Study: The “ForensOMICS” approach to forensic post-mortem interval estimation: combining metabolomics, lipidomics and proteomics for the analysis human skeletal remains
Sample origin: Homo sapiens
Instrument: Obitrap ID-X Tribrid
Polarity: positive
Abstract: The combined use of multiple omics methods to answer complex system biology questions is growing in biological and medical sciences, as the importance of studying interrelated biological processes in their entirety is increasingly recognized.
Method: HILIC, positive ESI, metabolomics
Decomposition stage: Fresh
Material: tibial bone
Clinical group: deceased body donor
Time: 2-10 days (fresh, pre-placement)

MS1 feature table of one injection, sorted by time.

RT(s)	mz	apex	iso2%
312	384.1988	6.0e4	-
312	946.1508	5.4e4	-
312	910.1216	5.1e4	-
312	420.4044	4.9e4	-
312	697.4381	4.8e4	-
312	798.5000	4.7e4	-
312	950.7230	4.6e4	-
312	305.3024	4.6e4	-
312	597.5115	4.5e4	-
312	680.8057	4.5e4	-
312	228.1216	4.4e4	-
312	906.6967	4.1e4	-
312	705.5122	4.0e4	-
313	235.9726	6.2e4	-
314	253.1286	5.0e4	-
314	204.1225	4.2e4	-
315	624.9556	5.5e4	-
317	611.7204	4.3e4	-
317	770.5479	3.3e5	-
317	948.7161	2.6e5	-
317	254.1168	2.5e5	-
317	173.4613	2.2e5	-
317	800.0568	1.9e5	-
317	508.3244	1.7e5	-
317	727.0231	1.7e5	-
317	843.5801	1.6e5	-
317	687.9321	1.5e5	-
317	504.2642	1.4e5	-
317	858.5996	1.4e5	-
317	880.6134	1.2e5	-
317	569.0671	1.0e5	-
317	651.1191	9.9e4	-
317	512.4141	9.4e4	-
317	305.1562	9.2e4	-
317	509.2189	9.0e4	-
317	754.4740	8.4e4	-
317	815.0750	8.3e4	-
317	820.0103	8.1e4	-
317	863.5341	7.4e4	-
317	452.3940	7.2e4	-
317	887.6061	6.8e4	-
317	332.3304	6.5e4	-
317	578.7454	6.3e4	-
317	494.3182	6.2e4	-
317	600.3821	6.2e4	-
317	655.0777	5.9e4	-
317	641.5377	5.5e4	-
317	690.9944	5.3e4	-
317	788.4770	5.1e4	-
317	936.5653	4.7e4	-
317	103.9552	4.7e4	-
317	672.4089	4.7e4	-
317	453.4157	4.5e4	-
317	784.4884	4.4e4	-
317	600.4667	4.4e4	-
317	416.2848	4.3e4	-
317	556.4035	4.1e4	-
319	226.0792	6.4e4	-
319	214.1180	1.1e5	-
320	261.1301	4.4e4	-
322	592.4180	2.0e5	-
322	880.1118	1.5e5	-
322	563.7359	1.4e5	-
322	583.4082	1.3e5	-
322	465.1932	1.2e5	-
322	594.9452	1.1e5	-
322	568.7333	1.0e5	-
322	625.7269	9.5e4	-
322	732.4593	8.1e4	-
322	598.0841	7.3e4	-
322	528.9057	7.0e4	-
322	892.5393	6.4e4	-
322	436.3988	5.3e4	-
322	117.1382	5.1e4	-
322	655.0780	5.1e4	-
322	379.2484	4.5e4	-
322	247.1434	4.3e4	-
322	217.1047	4.2e4	-
322	644.4559	4.2e4	-
322	236.0999	4.2e4	-
322	380.3369	4.0e4	-
323	835.5839	3.0e5	-
323	121.0643	1.6e5	-
323	460.2383	1.4e5	-
323	721.5048	1.3e5	-
323	778.5455	1.3e5	-
323	924.1369	9.7e4	-
323	822.5708	8.7e4	-
323	602.9422	7.8e4	-
323	524.3728	7.5e4	-
323	708.5097	7.1e4	-
323	464.6327	6.7e4	-
323	713.0078	6.5e4	-
323	469.8616	6.3e4	-
323	408.3678	5.8e4	-
323	646.9684	5.8e4	-
323	666.4665	5.3e4	-
323	705.5119	5.2e4	-
323	637.1130	5.0e4	-
323	745.5848	4.7e4	-
323	128.0814	4.5e4	-
323	492.3762	4.3e4	-
323	415.2534	4.3e4	-
323	423.7762	4.0e4	-
323	173.4604	2.1e5	-
323	201.1340	5.6e4	-
323	298.1389	4.1e4	-
326	105.1035	2.6e5	-
326	467.3002	1.7e5	-
326	583.0746	1.7e5	-
326	521.3332	1.3e5	-
326	945.6492	1.1e5	-
326	820.0094	9.6e4	-
326	609.3862	8.7e4	-
326	625.7279	8.3e4	-
326	328.2323	8.3e4	-
326	666.1293	8.2e4	-
326	886.0491	7.1e4	-
326	833.6374	7.0e4	-
326	789.6113	7.0e4	-
326	104.4082	6.6e4	-
326	640.7371	6.0e4	-
326	776.4862	6.0e4	-
326	464.4300	4.7e4	-
326	295.2260	4.6e4	-
326	280.0958	4.6e4	-
326	173.4621	1.9e5	-
327	104.4067	1.7e5	-
327	103.8071	1.7e5	-
327	207.2059	1.3e5	-
327	279.2311	4.2e4	-
327	219.0344	4.1e4	-
328	627.1001	4.0e4	-
328	967.6635	5.9e4	-
329	104.1219	6.5e4	-
330	106.1126	2.1e5	-
330	687.9326	1.7e5	-
330	607.4283	1.6e5	-
330	705.0110	1.6e5	-
330	616.9581	1.4e5	-
330	771.0498	1.4e5	-
330	836.5877	1.3e5	-
330	568.7329	1.2e5	-
330	920.6865	1.1e5	-
330	877.6633	1.1e5	-
330	342.1766	9.8e4	-
330	426.2341	9.7e4	-
330	817.6425	9.2e4	-
330	651.1191	8.9e4	-
330	536.4019	8.5e4	-
330	815.0754	7.8e4	-
330	453.2088	7.5e4	-
330	965.7162	7.5e4	-
330	863.5358	7.4e4	-
330	564.0704	6.0e4	-
330	497.2346	5.8e4	-
330	527.4336	5.2e4	-
330	325.1496	4.9e4	-
331	103.8082	1.1e5	-
332	364.1585	8.5e4	-
332	627.1008	5.6e4	-
332	804.4868	5.3e4	-
332	538.3440	4.9e4	-
332	950.7224	4.9e4	-
332	886.0493	4.1e4	-
332	844.0831	1.0e5	-
333	146.0806	1.1e5	-
333	173.4620	7.7e4	-
333	367.1972	4.3e4	-
335	945.6489	5.3e4	-
335	833.6366	5.0e4	-
335	885.5483	4.6e4	-
335	173.4605	1.8e5	-
335	110.0708	1.2e5	-
335	217.0811	4.4e4	-
335	474.2898	4.3e4	-
338	416.2121	8.9e4	-
339	174.1119	1.5e5	-
339	583.7429	4.8e4	-
340	194.1169	1.7e5	-
340	206.1282	5.0e4	-
340	227.1495	1.3e5	-
340	554.3919	5.7e4	-
342	932.1352	4.5e4	-
342	167.1174	4.4e4	-
342	128.0814	5.0e4	-
343	156.0762	2.6e5	-
343	125.0705	6.5e4	-
343	421.1675	6.5e4	-
343	832.5035	4.1e4	-
343	607.7621	8.0e4	-
343	641.5375	4.3e4	-
343	611.7204	4.2e4	-
344	390.1745	5.6e4	-
344	680.8045	4.0e4	-
345	275.0742	7.0e4	-
346	137.0453	2.4e5	-
346	513.3857	3.2e5	-
346	777.5421	2.7e5	-
346	173.4587	2.6e5	-
